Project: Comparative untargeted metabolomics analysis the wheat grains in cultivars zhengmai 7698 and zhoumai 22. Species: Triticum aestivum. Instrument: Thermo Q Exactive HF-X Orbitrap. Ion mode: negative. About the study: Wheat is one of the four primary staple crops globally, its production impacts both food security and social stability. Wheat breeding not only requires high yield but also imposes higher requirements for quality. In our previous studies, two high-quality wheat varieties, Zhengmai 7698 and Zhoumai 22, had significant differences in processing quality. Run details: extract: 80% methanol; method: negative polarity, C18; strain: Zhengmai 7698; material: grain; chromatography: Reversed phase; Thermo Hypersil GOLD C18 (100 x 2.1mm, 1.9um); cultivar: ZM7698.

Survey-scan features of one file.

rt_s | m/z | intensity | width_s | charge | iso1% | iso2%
386 | 308.9790 | 1.0e6 | 6 | - | - | -
387 | 589.3235 | 2.2e6 | 4 | - | - | -
387 | 553.3005 | 2.0e6 | 8 | - | - | -
387 | 524.9990 | 1.1e6 | 35 | - | - | -
388 | 485.3123 | 6.0e6 | 10 | 1 | 30 | -
388 | 195.1386 | 4.9e6 | 6 | - | - | -
388 | 229.1444 | 3.5e6 | 4 | - | - | -
388 | 223.1337 | 2.4e6 | 5 | - | - | -
388 | 329.0985 | 2.2e6 | 5 | - | - | -
388 | 251.1266 | 2.0e6 | 3 | - | - | -
388 | 297.0472 | 1.9e6 | 13 | - | - | -
388 | 144.9909 | 1.1e6 | 6 | - | - | -
388 | 265.0099 | 1.1e6 | 2 | - | - | -
389 | 249.0769 | 2.3e6 | 4 | - | - | -
389 | 298.9766 | 2.1e6 | 28 | - | - | -
389 | 392.9800 | 1.5e6 | 29 | - | - | -
389 | 661.0320 | 1.2e6 | 5 | - | - | -
389 | 615.0492 | 1.2e6 | 27 | - | - | -
389 | 550.9945 | 1.1e6 | 29 | - | - | -
389 | 393.0352 | 1.1e6 | 6 | - | - | -
389 | 239.0596 | 6.9e6 | 14 | - | - | -
389 | 507.2616 | 3.3e6 | 4 | - | - | -
389 | 547.3499 | 2.5e6 | 8 | - | - | -
389 | 545.0054 | 1.6e6 | 37 | - | - | -
389 | 205.0867 | 1.3e6 | 3 | - | - | -
389 | 543.0279 | 1.2e6 | 33 | - | - | -
390 | 177.0915 | 3.6e6 | 4 | - | - | -
390 | 224.0271 | 1.6e6 | 13 | - | - | -
390 | 525.0369 | 1.1e6 | 28 | - | - | -
391 | 373.2599 | 6.8e6 | 5 | 1 | 20 | 24
391 | 569.0251 | 2.1e6 | 42 | - | - | -
391 | 441.2476 | 1.3e6 | 3 | - | - | -
391 | 401.0412 | 1.1e6 | 10 | - | - | -
392 | 359.2813 | 1.3e6 | 7 | - | - | -
392 | 349.2002 | 1.1e6 | 2 | - | - | -
392 | 225.0250 | 1.4e6 | 12 | - | - | -
392 | 180.9885 | 1.1e6 | 30 | - | - | -
393 | 379.2106 | 7.7e6 | 5 | 1 | 18 | -
393 | 503.3230 | 7.0e6 | 6 | 1 | 31 | -
393 | 311.1868 | 6.3e6 | 4 | 1 | 23 | -
393 | 333.1687 | 3.3e6 | 4 | - | - | -
393 | 447.1983 | 1.8e6 | 4 | - | - | -
393 | 571.3108 | 1.4e6 | 3 | - | - | -
393 | 267.1968 | 1.4e6 | 2 | - | - | -
393 | 492.9921 | 1.2e6 | 31 | - | - | -
393 | 224.9958 | 1.1e6 | 2 | - | - | -
393 | 225.0614 | 1.0e6 | 9 | - | - | -
393 | 330.9824 | 2.6e6 | 38 | - | - | -
393 | 394.9761 | 2.4e6 | 5 | - | - | -
393 | 173.1177 | 1.7e6 | 2 | - | - | -
394 | 359.2705 | 5.6e6 | 4 | - | - | -
394 | 423.2869 | 1.9e6 | 4 | - | - | -
394 | 344.9791 | 1.0e6 | 30 | - | - | -
395 | 237.1495 | 1.4e6 | 2 | - | - | -
395 | 482.9889 | 1.0e6 | 33 | - | - | -
395 | 373.0455 | 3.1e6 | 7 | - | - | -
395 | 505.3387 | 1.2e6 | 8 | - | - | -
395 | 643.0427 | 1.1e6 | 18 | - | - | -
395 | 615.0068 | 1.1e6 | 21 | - | - | -
396 | 511.0211 | 1.9e6 | 67 | - | - | -
396 | 299.0257 | 1.4e6 | 7 | - | - | -
396 | 331.1530 | 3.8e6 | 5 | - | - | -
396 | 289.1811 | 3.6e6 | 7 | - | - | -
396 | 377.1586 | 2.9e6 | 4 | - | - | -
396 | 444.9928 | 2.0e6 | 74 | - | - | -
396 | 388.9860 | 1.9e6 | 64 | - | - | -
396 | 361.2865 | 1.6e6 | 2 | - | - | -
396 | 353.2336 | 1.4e6 | 4 | - | - | -
397 | 381.2263 | 5.6e6 | 4 | - | - | -
398 | 209.1180 | 3.0e6 | 5 | - | - | -
398 | 255.0794 | 2.6e6 | 4 | - | - | -
398 | 449.2140 | 1.2e6 | 3 | - | - | -
398 | 563.0354 | 1.1e6 | 34 | - | - | -
398 | 325.2023 | 5.6e6 | 5 | - | - | -
398 | 331.1894 | 4.0e6 | 5 | - | - | -
398 | 445.1826 | 3.6e6 | 5 | 1 | 26 | -
398 | 347.1842 | 2.1e6 | 5 | - | - | -
398 | 513.1700 | 2.1e6 | 5 | - | - | -
398 | 291.1969 | 1.9e6 | 7 | - | - | -
398 | 185.1177 | 1.5e6 | 6 | - | - | -
398 | 581.1577 | 1.4e6 | 3 | - | - | -
398 | 211.1336 | 1.2e6 | 2 | - | - | -
398 | 561.0178 | 1.1e6 | 28 | - | - | -
398 | 595.0196 | 1.0e6 | 5 | - | - | -
399 | 236.1054 | 7.8e6 | 4 | 1 | 15 | -
399 | 361.1637 | 6.6e6 | 4 | 1 | 19 | -
399 | 221.1546 | 6.1e6 | 4 | - | - | -
399 | 220.1467 | 3.2e6 | 4 | - | - | -
399 | 429.1509 | 1.5e6 | 2 | - | - | -
399 | 545.0444 | 1.0e6 | 23 | - | - | -
399 | 195.1386 | 3.6e6 | 4 | - | - | -
399 | 239.1289 | 3.3e6 | 4 | - | - | -
399 | 529.0112 | 1.6e6 | 50 | - | - | -
399 | 307.1166 | 1.4e6 | 2 | - | - | -
401 | 447.1986 | 2.2e6 | 4 | - | - | -
401 | 301.1213 | 1.5e6 | 3 | - | - | -
401 | 515.1859 | 1.4e6 | 4 | - | - | -
401 | 293.2125 | 1.3e6 | 12 | - | - | -
401 | 223.1338 | 1.8e6 | 4 | - | - | -
401 | 511.1542 | 1.3e6 | 4 | - | - | -
401 | 633.0388 | 1.2e6 | 29 | - | - | -
402 | 369.2285 | 4.7e6 | 5 | - | - | -
402 | 329.1737 | 4.6e6 | 5 | - | - | -
402 | 443.1667 | 2.2e6 | 4 | - | - | -
402 | 437.2159 | 2.1e6 | 4 | - | - | -
402 | 567.0081 | 1.1e6 | 31 | - | - | -
403 | 210.0769 | 1.3e6 | 3 | - | - | -
403 | 343.2491 | 1.0e6 | 18 | - | - | -
404 | 412.9669 | 7.3e6 | 4 | - | - | -
404 | 243.1602 | 4.3e6 | 4 | - | - | -
404 | 265.1418 | 2.5e6 | 4 | - | - | -
404 | 346.9754 | 1.7e6 | 4 | - | - | -
404 | 587.0144 | 1.6e6 | 35 | - | - | -
404 | 619.0210 | 1.3e6 | 31 | - | - | -
404 | 661.0323 | 1.0e6 | 21 | - | - | -
404 | 459.2029 | 6.1e6 | 4 | 1 | 30 | -
404 | 287.1866 | 1.8e6 | 4 | - | - | -
404 | 384.1666 | 1.3e6 | 4 | - | - | -
405 | 331.2493 | 3.3e6 | 5 | - | - | -
406 | 581.0256 | 1.1e6 | 28 | - | - | -
406 | 591.0287 | 1.1e6 | 6 | - | - | -
406 | 526.9951 | 1.1e6 | 22 | - | - | -
407 | 390.2401 | 2.9e6 | 4 | - | - | -
407 | 259.1916 | 1.0e6 | 3 | - | - | -
408 | 227.1651 | 1.2e6 | 5 | - | - | -
408 | 271.1917 | 1.0e6 | 4 | - | - | -
408 | 175.9587 | 1.8e6 | 155 | - | - | -
408 | 499.2917 | 1.5e6 | 5 | - | - | -
409 | 295.1915 | 2.3e6 | 4 | - | - | -
409 | 287.1265 | 2.2e6 | 4 | - | - | -
409 | 249.1496 | 2.0e6 | 5 | - | - | -
409 | 265.1445 | 2.9e6 | 4 | - | - | -
409 | 291.1604 | 2.6e6 | 4 | - | - | -
411 | 353.1138 | 2.5e6 | 5 | - | - | -
411 | 361.2864 | 1.6e6 | 4 | - | - | -
411 | 417.2030 | 1.2e6 | 3 | - | - | -
412 | 349.2154 | 1.5e6 | 4 | - | - | -
412 | 315.2542 | 1.5e6 | 9 | - | - | -
412 | 365.2335 | 1.4e6 | 4 | - | - | -
413 | 232.9841 | 2.3e6 | 5 | - | - | -
413 | 343.2127 | 1.3e6 | 5 | - | - | -
414 | 187.1334 | 1.5e6 | 4 | - | - | -
414 | 267.1603 | 1.3e6 | 5 | - | - | -
414 | 363.2180 | 1.1e6 | 4 | - | - | -
415 | 449.2138 | 8.0e6 | 4 | 1 | 20 | -
415 | 517.2011 | 5.3e6 | 5 | 1 | 22 | -
415 | 585.1891 | 3.2e6 | 4 | 1 | 31 | -
415 | 433.2810 | 1.9e6 | 5 | - | - | -
415 | 653.1765 | 1.8e6 | 4 | - | - | -
415 | 371.1971 | 1.2e6 | 4 | - | - | -
415 | 443.1966 | 1.2e6 | 4 | - | - | -
415 | 721.1643 | 1.1e6 | 4 | - | - | -
415 | 511.1842 | 1.0e6 | 4 | - | - | -
416 | 277.1423 | 1.8e6 | 4 | - | - | -
416 | 193.0867 | 1.4e6 | 7 | - | - | -
416 | 371.2441 | 1.0e6 | 6 | - | - | -
417 | 251.1653 | 1.5e6 | 5 | - | - | -
417 | 323.2230 | 1.2e6 | 6 | - | - | -
420 | 501.3072 | 2.9e6 | 5 | 1 | 27 | -
420 | 569.2948 | 1.4e6 | 5 | - | - | -
420 | 341.2699 | 2.6e6 | 5 | 1 | 23 | -
421 | 257.1759 | 2.2e6 | 4 | - | - | -
421 | 279.1580 | 1.4e6 | 4 | - | - | -
422 | 237.1166 | 1.0e6 | 4 | - | - | -
422 | 447.1984 | 1.5e6 | 9 | - | - | -
422 | 333.2052 | 1.2e6 | 5 | - | - | -
424 | 462.9639 | 7.1e6 | 4 | 1 | 10 | -
424 | 543.2970 | 6.5e6 | 5 | 1 | 35 | -
424 | 396.9721 | 1.4e6 | 4 | - | - | -
424 | 269.1313 | 1.3e6 | 5 | - | - | -
424 | 271.1918 | 1.1e6 | 7 | - | - | -
424 | 395.2053 | 1.4e6 | 7 | - | - | -
424 | 487.3282 | 1.3e6 | 5 | - | - | -
425 | 313.0788 | 4.4e6 | 5 | - | - | -
425 | 297.0472 | 2.4e6 | 6 | - | - | -
427 | 396.2428 | 3.1e6 | 4 | - | - | -
427 | 264.9906 | 2.3e6 | 5 | - | - | -
427 | 357.2650 | 2.1e6 | 4 | - | - | -
427 | 336.2215 | 1.8e6 | 4 | - | - | -
427 | 164.9265 | 1.6e6 | 134 | - | - | -
427 | 225.0075 | 1.8e6 | 5 | - | - | -
431 | 379.2105 | 6.8e6 | 6 | 1 | 19 | -
431 | 447.1985 | 1.6e6 | 7 | - | - | -
431 | 288.0855 | 3.3e6 | 4 | - | - | -
431 | 277.1810 | 2.2e6 | 4 | - | - | -
431 | 356.0731 | 2.1e6 | 4 | - | - | -
431 | 367.1503 | 1.6e6 | 4 | - | - | -
431 | 299.1631 | 1.5e6 | 4 | - | - | -
431 | 345.1684 | 1.1e6 | 4 | - | - | -
432 | 334.0911 | 1.2e6 | 4 | - | - | -
433 | 449.2140 | 3.3e6 | 4 | 1 | 20 | -
433 | 335.2209 | 2.9e6 | 4 | - | - | -
433 | 517.2012 | 2.1e6 | 4 | 1 | 20 | -
433 | 287.2230 | 1.6e6 | 14 | - | - | -
433 | 295.2280 | 1.5e6 | 7 | - | - | -
433 | 282.9813 | 1.4e6 | 5 | - | - | -
433 | 585.1890 | 1.2e6 | 5 | - | - | -
433 | 241.1809 | 1.2e6 | 4 | - | - | -
433 | 325.2386 | 1.1e6 | 8 | - | - | -
433 | 277.1446 | 2.5e6 | 5 | 1 | 20 | -
433 | 185.0777 | 1.4e6 | 4 | - | - | -
433 | 205.1594 | 1.0e6 | 4 | - | - | -
435 | 112.9873 | 1.1e6 | 4 | - | - | -
436 | 343.2603 | 3.2e6 | 4 | 1 | 21 | -
436 | 365.2698 | 4.4e6 | 4 | 1 | 27 | -
437 | 596.3211 | 2.5e6 | 5 | 1 | 27 | -
437 | 580.3263 | 2.1e6 | 7 | 1 | 27 | -
439 | 247.1703 | 2.9e6 | 5 | 1 | 19 | -
439 | 239.0671 | 1.2e6 | 4 | - | - | -
440 | 289.1811 | 1.2e6 | 9 | - | - | -
440 | 487.3069 | 2.4e6 | 24 | - | - | -
441 | 311.1842 | 6.4e6 | 4 | 1 | 16 | -
441 | 271.1916 | 2.9e6 | 4 | - | - | -
441 | 379.1716 | 2.0e6 | 4 | - | - | -
441 | 293.1731 | 1.7e6 | 4 | - | - | -
441 | 356.2443 | 1.5e6 | 7 | - | - | -
441 | 241.1808 | 1.3e6 | 4 | - | - | -
441 | 447.1592 | 1.2e6 | 4 | - | - | -
442 | 347.2592 | 1.2e6 | 4 | - | - | -
442 | 433.2573 | 1.2e6 | 5 | - | - | -
442 | 283.1528 | 1.1e6 | 4 | - | - | -
443 | 215.1649 | 2.0e6 | 4 | - | - | -
443 | 387.2867 | 1.6e6 | 5 | 1 | 20 | 25
443 | 360.2758 | 1.2e6 | 5 | - | - | -
443 | 447.3119 | 1.0e6 | 4 | - | - | -
445 | 341.2698 | 1.0e6 | 5 | - | - | -
446 | 315.2541 | 4.4e6 | 5 | 1 | 18 | -
446 | 587.2845 | 1.2e6 | 5 | 1 | 26 | -
446 | 383.2418 | 1.1e6 | 5 | - | - | -
446 | 468.9705 | 5.3e6 | 4 | 1 | 9 | -
446 | 849.5144 | 5.2e6 | 31 | 1 | 47 | -
446 | 512.9605 | 2.4e6 | 5 | - | - | -
446 | 257.2123 | 1.3e6 | 5 | - | - | -
447 | 503.3020 | 1.5e6 | 7 | 1 | 33 | -
448 | 582.3419 | 1.1e6 | 5 | - | - | -
449 | 311.1842 | 6.4e6 | 4 | 1 | 15 | -
449 | 379.1715 | 2.1e6 | 4 | - | - | -
449 | 447.1593 | 1.1e6 | 4 | - | - | -
449 | 515.1466 | 1.0e6 | 4 | - | - | -
449 | 468.2732 | 1.0e6 | 5 | - | - | -
450 | 475.2703 | 1.4e6 | 5 | 1 | 41 | -
450 | 417.2285 | 1.1e6 | 7 | - | - | -
450 | 499.2685 | 1.1e6 | 5 | - | - | -
451 | 373.0452 | 2.0e6 | 5 | 1 | 30 | 19
451 | 415.2704 | 1.2e6 | 6 | - | - | -
451 | 291.1968 | 5.5e6 | 8 | 1 | 18 | -
451 | 359.1842 | 1.0e6 | 12 | - | - | -
453 | 802.5613 | 4.7e6 | 72 | - | - | -
453 | 805.5804 | 4.5e6 | 69 | - | - | -
453 | 833.5198 | 3.8e6 | 78 | 1 | 50 | -
453 | 429.1872 | 3.2e6 | 5 | 1 | 22 | -
453 | 497.1751 | 2.3e6 | 5 | 1 | 23 | -
453 | 744.5558 | 2.1e6 | 64 | - | - | -
453 | 857.5195 | 1.3e6 | 87 | - | - | -
453 | 742.5401 | 1.0e6 | 76 | - | - | -
454 | 275.2018 | 3.8e6 | 7 | 1 | 20 | -
454 | 565.1624 | 1.4e6 | 5 | - | - | -
454 | 768.5358 | 1.2e6 | 34 | - | - | -
454 | 235.1702 | 1.5e6 | 4 | - | - | -
455 | 556.3258 | 7.5e6 | 5 | 1 | 29 | 7
455 | 496.3048 | 3.5e6 | 5 | 1 | 29 | -
455 | 803.5651 | 2.2e6 | 67 | - | - | -
455 | 624.3135 | 1.3e6 | 5 | 1 | 26 | -
456 | 363.2157 | 2.4e6 | 4 | 1 | 21 | -
458 | 256.1919 | 2.1e6 | 4 | - | - | -
459 | 337.1998 | 1.9e6 | 6 | 1 | 20 | -
460 | 315.2541 | 7.5e6 | 4 | 1 | 19 | -
460 | 362.2915 | 4.8e6 | 4 | 1 | 25 | -
460 | 383.2418 | 1.8e6 | 4 | 1 | 22 | -
460 | 473.3277 | 1.2e6 | 11 | 1 | 30 | -
460 | 471.3118 | 1.0e6 | 37 | 1 | 26 | -
461 | 215.1649 | 1.4e6 | 4 | - | - | -
461 | 287.2230 | 1.1e6 | 6 | - | - | -
461 | 283.1916 | 1.1e6 | 16 | - | - | -
462 | 872.5643 | 1.4e6 | 65 | - | - | -
462 | 475.3433 | 1.2e6 | 15 | 1 | 37 | -
462 | 358.2601 | 2.3e6 | 8 | 1 | 21 | -
463 | 149.0086 | 8.2e6 | 5 | - | - | -
463 | 285.2072 | 2.6e6 | 5 | 1 | 17 | -
463 | 166.0396 | 1.8e6 | 5 | - | - | -
463 | 307.1895 | 1.7e6 | 4 | - | - | -
464 | 835.5218 | 1.6e6 | 47 | - | - | -
464 | 297.2072 | 1.1e6 | 4 | - | - | -
465 | 304.9142 | 2.0e6 | 133 | - | - | -
465 | 373.0453 | 1.2e6 | 5 | 1 | 29 | -
466 | 299.0261 | 1.3e6 | 6 | - | - | -
468 | 737.4966 | 8.1e6 | 42 | - | - | -
468 | 361.1999 | 6.3e6 | 5 | 1 | 20 | -
468 | 397.1385 | 3.6e6 | 7 | 1 | 23 | -
468 | 804.4819 | 2.7e6 | 34 | - | - | -
468 | 429.1871 | 1.5e6 | 5 | - | - | -
468 | 761.5621 | 1.4e6 | 39 | - | - | -
468 | 497.1750 | 1.3e6 | 5 | - | - | -
469 | 806.5837 | 1.3e6 | 59 | - | - | -
471 | 381.2647 | 4.1e6 | 9 | 1 | 23 | -
471 | 518.9672 | 3.1e6 | 5 | 1 | 15 | -
471 | 295.1916 | 2.4e6 | 4 | 1 | 20 | -
471 | 315.1943 | 2.3e6 | 9 | 1 | 24 | -
471 | 562.9569 | 1.6e6 | 5 | - | - | -
471 | 317.1733 | 1.2e6 | 4 | - | - | -
471 | 112.9867 | 1.1e6 | 7 | - | - | -
472 | 379.2103 | 5.6e6 | 4 | 1 | 20 | -
472 | 311.2229 | 3.5e6 | 5 | 1 | 22 | -
472 | 447.1977 | 1.7e6 | 4 | 1 | 25 | -
472 | 806.4910 | 1.0e6 | 32 | 1 | 32 | -
472 | 714.5533 | 6.6e6 | 41 | - | - | -
472 | 800.5457 | 3.2e6 | 38 | - | - | -
472 | 813.4912 | 1.4e6 | 56 | 1 | 58 | -
472 | 515.1855 | 1.1e6 | 4 | - | - | -
473 | 317.2096 | 2.1e6 | 5 | 1 | 21 | -
473 | 771.1405 | 1.3e6 | 5 | - | - | -
473 | 353.1863 | 1.2e6 | 5 | - | - | -
473 | 195.1384 | 1.0e6 | 5 | - | - | -
474 | 567.1780 | 4.5e6 | 5 | 1 | 28 | -
474 | 738.5008 | 2.2e6 | 41 | - | - | -
474 | 703.1530 | 1.8e6 | 5 | 1 | 24 | -
474 | 379.1803 | 1.7e6 | 6 | - | - | -
474 | 425.1859 | 1.1e6 | 5 | - | - | -
474 | 561.1609 | 1.0e6 | 5 | - | - | -
474 | 277.2172 | 6.9e6 | 5 | 1 | 18 | -
474 | 499.1905 | 6.4e6 | 5 | 1 | 22 | -
474 | 715.5568 | 2.8e6 | 42 | - | - | -
474 | 747.5166 | 2.8e6 | 98 | 1 | 44 | -
474 | 635.1656 | 2.4e6 | 5 | 1 | 32 | -
474 | 493.1738 | 1.1e6 | 5 | - | - | -
475 | 401.1226 | 7.9e6 | 5 | 1 | 17 | -
475 | 297.1528 | 5.8e6 | 8 | 1 | 19 | 7
475 | 760.5588 | 2.9e6 | 40 | - | - | -
475 | 673.0735 | 2.3e6 | 5 | - | - | -
475 | 276.1603 | 1.9e6 | 5 | - | - | -
475 | 583.3653 | 1.8e6 | 3 | - | - | -
475 | 801.5490 | 1.7e6 | 33 | - | - | -
475 | 299.2227 | 1.6e6 | 18 | - | - | -
475 | 740.5250 | 1.4e6 | 69 | 1 | 47 | -
475 | 323.1066 | 1.4e6 | 5 | - | - | -
475 | 469.1100 | 7.9e6 | 5 | 1 | 17 | -
475 | 537.0977 | 5.6e6 | 5 | 1 | 19 | -
475 | 605.0854 | 3.9e6 | 5 | 1 | 18 | -
475 | 395.1055 | 3.1e6 | 5 | 1 | 20 | -
475 | 553.2853 | 2.3e6 | 3 | 1 | 35 | -
475 | 805.4865 | 2.3e6 | 38 | - | - | -
475 | 741.0611 | 1.7e6 | 5 | - | - | -
475 | 463.0932 | 1.7e6 | 4 | - | - | -
475 | 199.1334 | 1.2e6 | 5 | - | - | -
475 | 809.0486 | 1.1e6 | 5 | - | - | -
475 | 531.0810 | 1.1e6 | 5 | - | - | -
475 | 475.1905 | 1.1e6 | 4 | - | - | -
475 | 599.0685 | 1.1e6 | 5 | - | - | -
476 | 339.2151 | 7.3e6 | 5 | 1 | 20 | -
476 | 407.2028 | 1.7e6 | 5 | - | - | -
477 | 283.2278 | 1.0e6 | 14 | - | - | -
477 | 621.4282 | 1.3e6 | 15 | - | - | -
478 | 415.1292 | 1.6e6 | 5 | - | - | -
479 | 158.9777 | 3.7e6 | 186 | - | - | -
479 | 314.0587 | 1.6e6 | 5 | - | - | -
479 | 620.4253 | 4.7e6 | 20 | - | - | -
479 | 279.1636 | 2.4e6 | 12 | 1 | 14 | -
480 | 337.1997 | 4.3e6 | 5 | 1 | 18 | -
481 | 483.3117 | 1.1e6 | 5 | - | - | -
481 | 405.1871 | 1.1e6 | 4 | - | - | -
483 | 721.3660 | 3.2e6 | 5 | 1 | 41 | 12
483 | 675.3603 | 2.7e6 | 4 | 1 | 34 | -
484 | 582.8810 | 5.5e6 | 136 | - | - | -
484 | 112.9877 | 1.3e6 | 4 | - | - | -
485 | 178.9483 | 1.3e6 | 147 | - | - | -
486 | 784.9938 | 1.2e6 | 5 | - | - | -
487 | 446.9060 | 7.6e6 | 139 | 1 | 11 | -
487 | 333.2048 | 6.1e6 | 4 | 1 | 22 | -
487 | 439.2855 | 1.7e6 | 4 | 1 | 33 | -
487 | 401.1922 | 1.2e6 | 4 | - | - | -
490 | 220.1465 | 1.7e6 | 5 | - | - | -
490 | 285.2435 | 7.1e6 | 11 | 1 | 22 | -
490 | 543.1779 | 3.2e6 | 4 | 1 | 22 | -
491 | 407.2027 | 5.9e6 | 4 | 1 | 20 | -
491 | 475.1903 | 3.8e6 | 4 | 1 | 25 | -
491 | 353.2310 | 2.4e6 | 10 | 1 | 22 | -
491 | 377.3335 | 1.9e6 | 18 | - | - | -
491 | 747.4125 | 1.9e6 | 5 | 1 | 54 | -
491 | 611.1653 | 1.8e6 | 4 | 1 | 27 | -
491 | 679.1528 | 1.3e6 | 4 | - | - | -
491 | 747.1406 | 1.0e6 | 5 | - | - | -
492 | 421.3325 | 7.4e6 | 18 | 1 | 31 | 6
492 | 269.2123 | 5.1e6 | 5 | 1 | 18 | -
492 | 337.1997 | 1.6e6 | 5 | - | - | -
493 | 225.0073 | 2.2e6 | 8 | - | - | -
493 | 721.3660 | 7.4e6 | 5 | 1 | 39 | 11
493 | 675.3602 | 5.8e6 | 5 | 1 | 36 | 11
493 | 789.3535 | 1.7e6 | 5 | 1 | 43 | -
493 | 397.1355 | 1.1e6 | 5 | - | - | -
494 | 160.9760 | 8.1e6 | 181 | 1 | 5 | -
494 | 514.8934 | 7.1e6 | 137 | - | - | -
494 | 391.2603 | 1.7e6 | 4 | 1 | 22 | -
495 | 243.1964 | 7.4e6 | 4 | 1 | 16 | -
495 | 311.1844 | 4.0e6 | 4 | 1 | 16 | -
495 | 362.9410 | 1.9e6 | 149 | - | - | -
496 | 650.8687 | 3.7e6 | 119 | - | - | -
496 | 277.1445 | 2.2e6 | 4 | 1 | 18 | -
496 | 345.1319 | 1.3e6 | 4 | - | - | -
497 | 279.1635 | 3.5e6 | 6 | 1 | 17 | -
498 | 339.2539 | 1.4e6 | 4 | - | - | -
